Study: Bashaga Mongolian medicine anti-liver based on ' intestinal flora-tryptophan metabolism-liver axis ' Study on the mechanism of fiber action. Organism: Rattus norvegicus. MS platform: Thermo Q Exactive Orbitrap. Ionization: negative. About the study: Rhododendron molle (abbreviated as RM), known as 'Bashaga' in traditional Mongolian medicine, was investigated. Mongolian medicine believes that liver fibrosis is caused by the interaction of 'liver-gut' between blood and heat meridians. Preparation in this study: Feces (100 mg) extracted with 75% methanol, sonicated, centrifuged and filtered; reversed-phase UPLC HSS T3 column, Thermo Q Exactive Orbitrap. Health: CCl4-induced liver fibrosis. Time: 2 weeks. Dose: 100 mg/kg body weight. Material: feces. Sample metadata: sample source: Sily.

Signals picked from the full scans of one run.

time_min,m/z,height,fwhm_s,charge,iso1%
8.46,188.9322,5.6e4,64,-,-
8.46,317.2144,5.6e4,15,-,-
8.46,389.9212,3.6e4,52,-,-
8.46,493.2623,3.2e4,15,-,-
8.50,463.3429,3.1e5,31,1,33
8.50,698.9097,3.0e5,46,1,15
8.50,536.1315,3.0e5,13,1,38
8.50,475.2153,1.9e5,15,-,-
8.50,501.3216,1.7e5,11,-,-
8.50,616.1578,1.7e5,9,-,-
8.50,618.1540,1.7e5,9,-,-
8.50,331.2309,1.1e5,7,-,-
8.50,557.2011,1.1e5,17,-,-
8.50,521.2935,1.0e5,13,-,-
8.50,466.2931,9.2e4,11,-,-
8.50,177.8438,6.6e4,22,-,-
8.50,467.2985,5.7e4,57,-,-
8.53,424.1050,4.9e5,22,1,21
8.53,458.0849,3.8e5,11,1,18
8.53,380.1657,3.1e5,13,1,25
8.53,416.1427,2.5e5,11,1,32
8.53,429.3005,2.5e5,13,1,34
8.53,361.2958,2.3e5,9,-,-
8.53,293.2121,2.3e5,17,-,-
8.53,439.2849,1.7e5,11,-,-
8.53,482.1454,1.7e5,9,-,-
8.53,432.1369,1.7e5,26,-,-
8.53,255.1963,1.6e5,9,-,-
8.53,465.1559,1.4e5,11,-,-
8.53,494.1891,1.3e5,11,-,-
8.53,497.0934,1.3e5,11,-,-
8.53,504.2182,1.3e5,15,1,48
8.53,433.2178,1.2e5,9,-,-
8.53,462.0787,1.1e5,11,-,-
8.53,442.1655,1.1e5,15,-,-
8.53,560.1920,9.8e4,15,-,-
8.53,492.2960,9.0e4,9,-,-
8.53,540.1249,8.6e4,15,-,-
8.53,440.1498,8.5e4,11,-,-
8.53,438.1712,8.5e4,17,-,-
8.53,414.1582,7.4e4,13,-,-
8.53,179.8409,7.0e4,26,-,-
8.53,543.0984,6.9e4,24,-,-
8.53,445.1740,6.8e4,15,-,-
8.53,724.9089,6.7e4,50,-,-
8.53,395.1728,6.6e4,24,-,-
8.53,560.0880,5.7e4,24,-,-
8.53,387.1391,5.2e4,17,-,-
8.53,420.1129,5.2e4,17,-,-
8.53,459.1561,5.2e4,13,-,-
8.53,434.1333,4.8e4,20,-,-
8.53,565.0806,3.7e4,15,-,-
8.57,601.4106,5.2e5,9,1,37
8.57,462.2987,5.0e5,11,1,28
8.57,451.3428,4.4e5,11,1,29
8.57,281.1578,4.2e5,7,-,-
8.57,473.3268,2.4e5,11,1,32
8.57,495.3150,1.9e5,15,1,31
8.57,449.1270,1.7e5,24,1,33
8.57,426.1712,1.3e5,9,-,-
8.57,514.3384,1.1e5,15,-,-
8.57,495.3687,8.2e4,11,-,-
8.57,481.2592,7.6e4,20,-,-
8.61,483.3114,2.1e5,13,-,-
8.61,461.3635,1.9e5,24,1,36
8.61,593.3148,1.4e5,15,1,41
8.61,474.3583,1.1e5,9,-,-
8.61,329.2152,8.8e4,22,-,-
8.61,489.3219,8.4e4,11,-,-
8.61,491.3740,7.8e4,33,-,-
8.61,157.8618,5.9e4,35,-,-
8.61,439.2158,4.4e4,11,-,-
8.61,566.2465,4.4e4,20,-,-
8.61,499.3627,4.1e4,9,-,-
8.64,470.3119,4.1e5,9,1,29
8.64,532.1812,2.3e5,9,-,-
8.64,285.2433,1.4e5,9,-,-
8.64,443.2932,1.1e5,13,-,-
8.64,277.1443,1.1e5,11,-,-
8.64,410.3271,1.1e5,9,-,-
8.64,513.3227,6.1e4,13,-,-
8.64,496.2045,6.0e4,7,-,-
8.64,469.1526,5.3e4,11,-,-
8.64,521.3841,4.9e4,33,-,-
8.64,549.2887,4.1e4,9,-,-
8.64,498.2970,3.4e4,13,-,-
8.68,607.3305,3.2e5,15,1,38
8.68,442.1343,2.8e5,9,-,-
8.68,401.2694,1.8e5,7,-,-
8.68,317.2695,1.5e5,9,-,-
8.68,444.1310,1.5e5,9,-,-
8.68,353.2462,1.3e5,9,-,-
8.68,795.5404,1.2e5,9,-,-
8.68,331.2309,1.1e5,9,-,-
8.68,419.3164,1.0e5,17,-,-
8.68,180.8986,9.4e4,100,-,-
8.68,480.1079,6.6e4,9,-,-
8.68,345.2433,5.5e4,35,-,-
8.68,319.2276,4.4e4,11,-,-
8.68,528.3070,3.4e4,22,-,-
8.68,248.9215,3.4e4,37,-,-
8.68,435.3476,3.4e4,9,-,-
8.68,539.3028,3.3e4,46,-,-
8.72,568.2173,6.2e5,11,1,34
8.72,475.3272,2.9e5,9,1,32
8.72,216.8804,1.9e5,35,-,-
8.72,625.4680,1.6e5,30,1,42
8.72,459.3481,1.4e5,17,-,-
8.72,554.3463,8.5e4,9,-,-
8.72,461.2731,7.9e4,78,-,-
8.72,492.1088,6.2e4,44,-,-
8.72,409.2955,4.7e4,20,-,-
8.72,479.3746,4.2e4,9,-,-
8.72,525.3790,3.3e4,24,-,-
8.72,521.3271,3.3e4,28,-,-
8.75,604.1944,5.8e5,9,1,36
8.75,564.3323,3.8e5,13,1,41
8.75,595.2364,2.2e5,9,-,-
8.75,441.3008,1.4e5,9,-,-
8.75,578.2465,1.1e5,9,-,-
8.75,226.9085,9.5e4,79,-,-
8.75,235.9256,8.1e4,101,-,-
8.75,553.3735,7.4e4,9,-,-
8.75,134.8954,7.2e4,24,-,-
8.75,622.2548,6.5e4,9,-,-
8.75,610.3375,6.4e4,11,-,-
8.75,148.9176,5.7e4,96,-,-
8.75,390.2729,5.2e4,7,-,-
8.75,411.8806,5.1e4,48,-,-
8.75,295.9221,4.2e4,20,-,-
8.75,379.2851,3.6e4,9,-,-
8.75,343.8932,3.5e4,39,-,-
8.75,189.8502,3.1e4,22,-,-
8.75,366.9397,3.1e4,15,-,-
8.79,584.2124,1.4e5,7,-,-
8.79,215.8678,1.1e5,31,-,-
8.79,125.8719,1.1e5,83,-,-
8.79,446.3354,8.0e4,17,-,-
8.79,611.2318,6.9e4,7,-,-
8.79,217.8649,6.8e4,81,-,-
8.79,225.8967,5.3e4,15,-,-
8.79,514.2923,4.4e4,22,-,-
8.79,228.9042,4.1e4,57,-,-
8.79,267.9277,3.7e4,24,-,-
8.79,246.8637,3.6e4,26,-,-
8.79,207.9305,3.5e4,26,-,-
8.82,385.2746,5.2e5,9,1,26
8.82,243.1962,3.4e5,9,-,-
8.82,578.3265,1.4e5,9,-,-
8.82,467.2834,6.8e4,17,-,-
8.82,552.3677,6.5e4,9,-,-
8.82,541.3183,5.9e4,31,-,-
8.82,116.9313,4.1e4,26,-,-
8.82,116.9226,4.0e4,28,-,-
8.82,533.2577,3.7e4,22,-,-
8.86,291.1964,1.0e5,9,-,-
8.86,517.3600,8.8e4,9,-,-
8.86,605.2624,7.3e4,15,-,-
8.86,487.3054,5.1e4,24,-,-
8.86,414.1269,5.1e4,15,-,-
8.86,519.3686,4.5e4,24,-,-
8.86,305.1757,4.4e4,22,-,-
8.86,479.2832,3.6e4,24,-,-
8.90,525.3194,5.2e5,9,1,31
8.90,450.2680,4.7e5,9,1,28
8.90,470.3119,3.0e5,9,-,-
8.90,477.1944,2.9e5,9,1,32
8.90,507.3165,2.5e5,11,1,24
8.90,445.2569,1.9e5,9,-,-
8.90,502.1343,1.9e5,9,-,-
8.90,462.2474,1.5e5,9,-,-
8.90,532.1810,1.2e5,9,-,-
8.90,582.1961,9.6e4,9,-,-
8.90,538.1109,9.4e4,9,-,-
8.90,603.2614,7.6e4,9,-,-
8.90,535.3094,6.3e4,13,-,-
8.90,524.3087,5.6e4,22,-,-
8.90,467.2398,4.5e4,9,-,-
8.90,584.1936,3.9e4,7,-,-
8.90,738.5062,3.8e4,35,-,-
8.90,507.2775,3.8e4,20,-,-
8.93,173.9251,1.5e5,33,-,-
8.93,343.2307,1.1e5,13,-,-
8.93,387.2539,5.7e4,9,-,-
8.93,668.4237,5.4e4,30,-,-
8.93,119.9062,4.4e4,31,-,-
8.97,339.2537,5.1e5,11,1,23
8.97,431.3162,4.5e5,9,1,33
8.97,398.3271,2.1e5,9,-,-
8.97,554.3174,1.6e5,9,-,-
8.97,407.2803,7.0e4,15,-,-
8.97,491.3215,6.9e4,7,-,-
8.97,591.2456,4.3e4,11,-,-
8.97,501.2846,4.0e4,9,-,-
8.97,472.8331,3.7e4,83,-,-
8.97,252.9161,3.1e4,26,-,-
8.97,157.9696,3.1e4,20,-,-
9.01,328.0981,5.0e5,9,-,-
9.01,299.0953,4.9e5,7,-,-
9.01,825.4241,1.5e5,13,1,45
9.01,127.8690,8.4e4,83,-,-
9.01,455.2413,7.8e4,13,-,-
9.01,343.2487,7.0e4,9,-,-
9.01,588.2435,6.1e4,11,-,-
9.01,621.4361,5.8e4,78,-,-
9.01,509.3281,5.1e4,17,-,-
9.01,590.2419,4.7e4,11,-,-
9.01,431.2797,4.3e4,9,-,-
9.01,511.2728,3.6e4,26,-,-
9.01,174.8629,3.3e4,20,-,-
9.01,236.8168,3.2e4,30,-,-
9.01,760.5169,3.1e4,15,-,-
9.04,257.2119,5.7e5,9,1,18
9.04,580.3331,1.8e5,9,-,-
9.04,469.3318,1.4e5,13,-,-
9.04,404.2801,1.2e5,9,-,-
9.04,604.1943,1.2e5,9,-,-
9.04,192.9280,1.2e5,57,-,-
9.04,395.1525,8.5e4,11,-,-
9.04,338.8587,6.8e4,39,-,-
9.04,326.9030,6.7e4,54,-,-
9.04,225.1491,5.0e4,94,-,-
9.04,297.7332,4.1e4,28,-,-
9.04,321.2431,3.8e4,22,-,-
9.04,328.9034,3.2e4,17,-,-
9.04,458.0664,3.2e4,17,-,-
9.08,463.3791,5.6e5,17,1,32
9.08,412.3428,1.4e5,6,-,-
9.08,496.3752,1.2e5,6,-,-
9.08,430.2991,9.7e4,9,-,-
9.08,419.3163,8.4e4,6,-,-
9.08,424.1554,8.2e4,6,-,-
9.08,553.3165,6.8e4,26,-,-
9.08,447.3474,6.5e4,15,-,-
9.11,477.3581,6.3e5,11,1,38
9.11,424.1239,6.2e5,9,1,25
9.11,271.2277,4.9e5,9,-,-
9.11,499.1089,1.6e5,6,-,-
9.11,667.4204,1.3e5,9,-,-
9.11,447.1893,1.3e5,6,-,-
9.11,347.2588,1.1e5,19,-,-
9.11,410.2522,6.9e4,15,-,-
9.11,356.0470,5.7e4,131,-,-
9.15,494.1892,4.8e5,9,1,31
9.15,510.1838,2.2e5,6,-,-
9.15,511.3047,1.6e5,32,-,-
9.15,399.2860,1.4e5,11,-,-
9.15,298.2385,1.2e5,15,-,-
9.15,331.2311,1.2e5,13,-,-
9.15,194.9050,1.1e5,11,-,-
9.15,533.2915,5.7e4,43,-,-
9.15,559.3296,3.3e4,11,-,-
9.19,459.3478,6.0e5,11,1,27
9.19,100.9322,5.1e5,46,-,-
9.19,457.3319,4.9e5,11,-,-
9.19,536.1315,4.8e5,9,1,26
9.19,504.2181,2.8e5,9,1,36
9.19,491.2104,2.5e5,6,-,-
9.19,589.2082,2.2e5,9,1,30
9.19,476.2778,1.8e5,15,1,38
9.19,562.2224,1.8e5,9,-,-
9.19,601.4098,1.5e5,9,-,-
9.19,540.1248,1.4e5,9,-,-
9.19,520.2115,1.1e5,9,-,-
9.19,557.2009,1.0e5,9,-,-
9.19,478.3232,1.0e5,13,-,-
9.19,353.2806,8.9e4,9,-,-
9.19,621.1455,8.7e4,9,-,-
9.19,559.1971,6.6e4,9,-,-
9.19,540.2107,6.5e4,9,-,-
9.19,663.3561,6.1e4,9,-,-
9.19,509.3843,5.7e4,9,-,-
9.19,116.9230,4.7e4,30,-,-
9.19,605.3122,4.5e4,13,-,-
9.19,171.9094,4.3e4,17,-,-
9.19,178.8390,3.5e4,65,-,-
9.19,379.2309,3.5e4,15,-,-
9.19,180.8391,3.3e4,41,-,-
9.19,241.7928,3.3e4,37,-,-
9.19,537.3796,3.3e4,13,-,-
9.22,337.1994,2.7e5,13,-,-
9.22,295.2276,2.4e5,9,-,-
9.22,459.3119,2.1e5,9,1,27
9.22,489.3585,1.6e5,11,-,-
9.22,517.0561,1.5e5,15,-,-
9.22,435.3480,1.3e5,11,-,-
9.22,525.3201,1.2e5,9,-,-
9.22,515.0594,1.1e5,15,-,-
9.22,249.1491,1.0e5,7,-,-
9.22,369.1368,9.7e4,9,-,-
9.22,509.2926,8.2e4,21,-,-
9.22,537.2891,8.1e4,13,-,-
9.22,552.4005,7.0e4,13,-,-
9.22,323.2589,4.8e4,15,-,-
9.22,293.2120,3.8e4,11,-,-
9.26,519.0534,8.7e4,13,-,-
9.29,479.3372,5.3e5,11,-,-
9.29,116.9196,4.7e5,52,-,-
9.29,453.3007,3.5e5,6,-,-
9.29,299.2736,3.2e5,15,-,-
9.29,473.3271,2.5e5,9,1,17
9.29,118.9255,2.0e5,95,-,-
9.29,461.3272,2.0e5,11,1,45
9.29,568.3611,1.3e5,9,-,-
9.29,526.3745,1.2e5,13,-,-
9.29,501.3191,1.1e5,19,-,-
9.29,365.1997,8.5e4,22,-,-
9.29,285.9668,5.3e4,11,-,-
9.29,162.9126,3.3e4,58,-,-
9.33,434.1523,6.4e5,9,-,-
9.33,433.2955,6.3e5,11,1,30
9.33,415.1789,6.3e5,9,-,-
9.33,398.1760,5.5e5,9,-,-
9.33,446.3264,5.4e5,9,-,-
9.33,397.1889,5.1e5,9,-,-
9.33,354.1869,4.8e5,9,1,26
9.33,521.2929,4.7e5,13,1,28
9.33,464.0938,3.9e5,9,-,-
9.33,447.1893,3.8e5,9,1,26
9.33,467.1723,3.4e5,9,1,27
9.33,499.1092,3.3e5,9,1,33
9.33,440.1866,2.9e5,9,-,-
9.33,428.1865,2.7e5,11,1,42
9.33,443.3162,2.5e5,11,1,45
9.33,507.3684,2.4e5,35,1,32
9.33,389.1547,2.2e5,9,-,-
9.33,416.1728,2.1e5,9,-,-
9.33,436.1491,2.1e5,9,-,-
9.33,444.1808,1.9e5,11,1,29
9.33,451.1423,1.9e5,9,-,-
9.33,481.1694,1.7e5,11,-,-
9.33,405.1766,1.7e5,13,-,-
9.33,442.1648,1.6e5,9,-,-
9.33,527.3046,1.6e5,34,1,39
9.33,535.3998,1.6e5,30,-,-
9.33,428.1168,1.5e5,9,-,-
9.33,562.4215,1.5e5,6,-,-
9.33,403.1790,1.3e5,11,-,-
9.33,545.1140,1.2e5,11,-,-
9.33,491.3738,1.2e5,9,-,-
9.33,464.1791,1.1e5,11,-,-
9.33,177.8437,1.1e5,11,-,-
9.33,458.2960,1.1e5,6,-,-
9.33,457.2956,1.1e5,11,-,-
9.33,535.1582,1.0e5,9,-,-
9.33,495.3685,1.0e5,17,-,-
9.33,580.3330,9.7e4,11,-,-
9.33,329.0279,9.4e4,30,-,-
9.33,383.2202,8.4e4,9,-,-
9.33,179.8407,8.1e4,6,-,-
9.33,512.3090,7.6e4,24,-,-
9.33,387.2901,7.4e4,17,-,-
9.33,529.3508,7.4e4,22,-,-
9.33,495.2777,7.2e4,26,-,-
9.33,265.1479,6.8e4,13,-,-
9.33,525.2878,6.7e4,26,-,-
9.33,461.1713,4.3e4,9,-,-
9.33,363.2209,3.5e4,11,-,-
9.37,451.3271,5.6e5,9,1,21
9.37,539.3353,4.1e5,11,-,-
9.37,461.3634,3.5e5,9,1,30
9.37,491.3375,2.8e5,11,1,26
9.37,556.3249,2.6e5,6,-,-
9.37,745.4340,2.0e5,9,-,-
9.37,571.2721,1.7e5,9,-,-
9.37,567.0956,8.2e4,13,-,-
9.37,531.3744,5.3e4,6,-,-
9.37,603.4259,4.5e4,17,-,-
9.40,447.3113,1.5e5,9,-,-
9.40,596.2133,6.4e4,13,-,-
9.40,116.9313,5.6e4,41,-,-
9.44,135.8935,6.6e5,28,1,8
9.44,604.1942,6.5e5,9,1,27
9.44,568.2171,5.9e5,9,1,33
9.44,667.4209,4.1e5,9,1,42
9.44,543.2778,2.8e5,6,-,-
9.44,150.8884,2.6e5,26,-,-
9.44,608.1878,2.0e5,6,-,-
9.44,496.3274,1.8e5,11,-,-
9.44,153.8674,1.7e5,137,-,-
9.44,336.2543,1.4e5,9,-,-
9.44,578.2461,1.2e5,9,-,-
9.44,595.2358,1.2e5,6,-,-
9.44,152.8854,8.3e4,19,-,-
9.44,120.8954,8.2e4,19,-,-
9.44,338.8588,4.6e4,15,-,-
9.44,582.2319,4.2e4,9,-,-
9.44,145.9300,3.8e4,108,-,-
9.44,240.9017,3.4e4,13,-,-
9.47,491.2103,3.7e5,6,-,-
9.47,413.2679,2.4e5,11,1,27
9.47,533.2574,1.9e5,17,1,33
9.47,459.2727,1.7e5,9,-,-
9.47,146.9224,1.3e5,43,-,-
9.47,405.3009,1.3e5,11,-,-
9.47,583.4573,1.3e5,6,-,-
9.47,258.9156,8.3e4,52,-,-
9.47,585.4148,7.3e4,11,-,-
9.47,148.9176,6.3e4,50,-,-
9.47,336.8584,5.6e4,37,-,-
